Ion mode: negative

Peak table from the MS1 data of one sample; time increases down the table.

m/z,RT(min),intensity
599.093,4.41,7.5e4
418.032,4.41,7.3e4
334.019,4.41,6.4e4
364.059,4.41,6.4e4
96.009,4.41,5.5e4
516.069,4.41,5.5e4
842.563,4.41,5.3e4
443.037,4.41,4.9e4
325.186,4.41,4.3e4
264.161,4.41,4.0e4
225.041,4.41,3.9e4
461.075,4.41,3.9e4
361.040,4.43,8.3e4
275.059,4.43,6.2e4
260.035,4.43,5.9e4
134.061,4.43,5.4e4
438.079,4.46,1.7e5
193.025,4.46,7.3e4
767.549,4.46,4.1e4
406.090,4.47,3.9e4
87.009,4.48,3.4e5
392.053,4.48,2.9e5
243.013,4.48,2.1e5
210.987,4.48,1.5e5
182.991,4.48,1.4e5
170.092,4.48,1.2e5
407.029,4.48,1.2e5
191.009,4.48,1.1e5
449.075,4.48,1.1e5
454.062,4.48,9.5e4
151.004,4.48,9.5e4
266.068,4.48,8.7e4
169.015,4.48,8.7e4
253.020,4.48,8.6e4
156.076,4.48,8.6e4
750.551,4.48,7.5e4
335.063,4.48,7.1e4
425.059,4.48,6.9e4
145.010,4.48,6.7e4
261.043,4.48,6.1e4
